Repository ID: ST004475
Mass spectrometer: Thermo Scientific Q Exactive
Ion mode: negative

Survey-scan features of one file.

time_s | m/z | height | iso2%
935 | 336.887 | 1.0e5 | -
935 | 412.882 | 9.6e4 | -
935 | 198.918 | 8.6e4 | -
935 | 179.056 | 6.8e4 | -
935 | 197.895 | 6.6e4 | -
935 | 434.864 | 6.0e4 | -
935 | 254.959 | 4.9e4 | -
935 | 80.963 | 4.8e4 | -
935 | 292.923 | 1.6e5 | -
935 | 119.076 | 8.7e4 | -
935 | 173.009 | 3.5e4 | -
936 | 159.965 | 1.6e5 | -
936 | 254.913 | 1.6e5 | -
936 | 242.080 | 6.3e4 | -
936 | 236.903 | 3.5e4 | -
937 | 118.993 | 5.9e4 | -
937 | 168.043 | 3.7e4 | -
938 | 269.212 | 2.9e5 | -
938 | 271.228 | 2.6e5 | -
938 | 138.980 | 2.4e5 | -
938 | 293.176 | 2.2e5 | -
938 | 297.243 | 1.9e5 | -
938 | 224.166 | 1.6e5 | -
938 | 99.045 | 1.4e5 | -
938 | 158.082 | 1.4e5 | -
938 | 141.071 | 1.2e5 | -
938 | 159.103 | 1.2e5 | -
938 | 213.150 | 1.2e5 | -
938 | 145.087 | 1.2e5 | -
938 | 144.067 | 1.2e5 | -
938 | 130.051 | 1.1e5 | -
938 | 185.118 | 1.1e5 | -
938 | 137.061 | 9.8e4 | -
938 | 215.051 | 9.5e4 | -
938 | 173.118 | 9.3e4 | -
938 | 352.213 | 9.2e4 | -
938 | 144.045 | 8.6e4 | -
938 | 118.030 | 8.5e4 | -
938 | 242.176 | 8.0e4 | -
938 | 255.197 | 7.9e4 | -
938 | 199.134 | 7.6e4 | -
938 | 243.124 | 7.5e4 | -
938 | 119.077 | 7.0e4 | -
938 | 165.078 | 6.9e4 | -
938 | 201.113 | 6.3e4 | -
938 | 139.020 | 6.1e4 | -
938 | 92.034 | 6.0e4 | -
938 | 391.021 | 5.9e4 | -
938 | 161.063 | 5.8e4 | -
938 | 78.982 | 5.8e4 | -
938 | 186.113 | 5.7e4 | -
938 | 257.139 | 5.6e4 | -
938 | 107.036 | 5.6e4 | -
938 | 187.134 | 5.5e4 | -
938 | 140.977 | 5.0e4 | -
938 | 109.030 | 4.8e4 | -
938 | 303.233 | 4.8e4 | -
938 | 123.045 | 4.3e4 | -
938 | 225.113 | 3.8e4 | -
938 | 154.087 | 3.8e4 | -
938 | 197.082 | 3.7e4 | -
938 | 155.108 | 3.5e4 | -
938 | 155.046 | 3.5e4 | -
938 | 124.052 | 1.9e5 | -
938 | 164.072 | 1.2e5 | -
938 | 346.260 | 1.1e5 | -
938 | 417.322 | 1.0e5 | -
938 | 151.051 | 6.9e4 | -
938 | 99.047 | 6.2e4 | -
938 | 191.113 | 5.2e4 | -
938 | 165.067 | 5.0e4 | -
938 | 153.067 | 3.8e4 | -
939 | 97.000 | 2.6e5 | -
939 | 96.939 | 2.2e5 | -
939 | 145.098 | 1.0e5 | -
939 | 152.046 | 4.4e4 | -
939 | 213.113 | 4.1e4 | -
939 | 168.103 | 3.5e4 | -
940 | 118.994 | 6.0e4 | -
940 | 140.964 | 1.2e5 | -
940 | 294.993 | 6.8e4 | -
940 | 154.940 | 4.4e4 | -
942 | 96.960 | 2.1e5 | -
944 | 140.963 | 1.1e5 | -
946 | 135.045 | 1.2e5 | -
947 | 96.960 | 2.0e5 | -
947 | 98.974 | 8.5e4 | -
949 | 280.910 | 3.8e4 | -
949 | 156.998 | 1.6e5 | -
951 | 98.974 | 7.8e4 | -
951 | 96.939 | 1.3e5 | -
953 | 98.025 | 3.1e5 | -
953 | 130.061 | 2.2e5 | -
953 | 121.073 | 1.4e5 | -
953 | 105.017 | 1.3e5 | -
953 | 120.988 | 1.3e5 | -
953 | 116.035 | 1.1e5 | -
953 | 123.036 | 1.1e5 | -
953 | 346.260 | 1.0e5 | -
953 | 92.034 | 9.0e4 | -
953 | 130.051 | 7.4e4 | -
953 | 118.051 | 7.0e4 | -
953 | 105.019 | 6.3e4 | -
953 | 144.067 | 5.9e4 | -
953 | 104.021 | 5.3e4 | -
953 | 165.038 | 5.2e4 | -
953 | 224.166 | 4.9e4 | -
953 | 271.228 | 4.5e4 | -
953 | 138.067 | 3.6e4 | -
954 | 141.071 | 9.8e4 | -
954 | 140.964 | 8.3e4 | -
954 | 200.943 | 6.7e4 | -
954 | 154.941 | 4.3e4 | -
956 | 135.051 | 1.0e5 | -
956 | 165.078 | 4.7e4 | -
956 | 352.213 | 3.5e4 | -
958 | 141.070 | 1.1e5 | -
958 | 155.063 | 5.8e4 | -
958 | 95.010 | 3.9e4 | -
959 | 98.974 | 7.5e4 | -
960 | 141.071 | 1.1e5 | -
961 | 96.960 | 1.9e5 | -
962 | 120.988 | 5.6e4 | -
962 | 121.039 | 3.7e4 | -
964 | 96.960 | 2.0e5 | -
966 | 141.071 | 1.1e5 | -
967 | 140.963 | 9.2e4 | -
967 | 141.070 | 9.2e4 | -
967 | 96.939 | 9.1e4 | -
969 | 140.964 | 1.1e5 | -
969 | 96.939 | 1.1e5 | -
969 | 154.941 | 5.7e4 | -
969 | 121.074 | 4.3e4 | -
969 | 94.951 | 3.6e4 | -
971 | 96.960 | 1.9e5 | -
972 | 96.939 | 1.1e5 | -
972 | 97.000 | 8.5e4 | -
974 | 157.006 | 7.8e4 | -
974 | 97.000 | 1.1e5 | -
977 | 269.212 | 9.0e4 | -
977 | 271.228 | 4.0e4 | -
978 | 118.994 | 4.7e4 | -
980 | 141.070 | 1.1e5 | -
982 | 119.076 | 1.1e5 | -
982 | 121.073 | 1.0e5 | -
982 | 118.993 | 8.2e4 | -
982 | 120.988 | 7.7e4 | -
982 | 121.039 | 6.6e4 | -
982 | 118.051 | 4.3e4 | -
982 | 77.015 | 3.5e4 | -
986 | 97.001 | 9.0e4 | -
986 | 140.964 | 8.2e4 | -
986 | 95.011 | 4.3e4 | -
987 | 155.063 | 6.4e4 | -
987 | 95.010 | 4.5e4 | -
988 | 96.960 | 1.9e5 | -
989 | 118.993 | 1.1e5 | -
990 | 140.963 | 1.2e5 | -
990 | 154.940 | 6.4e4 | -
990 | 94.951 | 4.5e4 | -
994 | 140.964 | 9.1e4 | -
994 | 96.939 | 7.8e4 | -
994 | 154.941 | 5.5e4 | -
995 | 118.994 | 3.7e4 | -
995 | 111.020 | 3.2e5 | -
995 | 130.061 | 2.7e5 | -
995 | 269.212 | 1.5e5 | -
995 | 135.045 | 1.3e5 | -
995 | 141.071 | 1.2e5 | -
995 | 124.052 | 1.2e5 | -
995 | 224.166 | 1.1e5 | -
995 | 135.051 | 1.1e5 | -
995 | 297.243 | 1.1e5 | -
995 | 124.040 | 1.1e5 | -
995 | 97.000 | 1.0e5 | -
995 | 271.228 | 1.0e5 | -
995 | 119.077 | 8.2e4 | -
995 | 164.072 | 8.1e4 | -
995 | 165.078 | 7.6e4 | -
995 | 99.047 | 7.6e4 | -
995 | 144.045 | 6.7e4 | -
995 | 346.260 | 6.4e4 | -
995 | 155.064 | 6.1e4 | -
995 | 144.067 | 5.4e4 | -
995 | 151.051 | 5.3e4 | -
995 | 235.182 | 5.1e4 | -
995 | 158.082 | 5.0e4 | -
995 | 173.118 | 5.0e4 | -
995 | 352.213 | 5.0e4 | -
995 | 215.051 | 4.7e4 | -
995 | 137.072 | 4.7e4 | -
995 | 165.067 | 4.4e4 | -
995 | 201.150 | 4.1e4 | -
995 | 257.139 | 4.0e4 | -
995 | 118.051 | 4.0e4 | -
995 | 172.098 | 3.9e4 | -
995 | 137.061 | 3.9e4 | -
995 | 153.067 | 3.7e4 | -
995 | 148.063 | 3.6e4 | -
995 | 187.134 | 3.6e4 | -
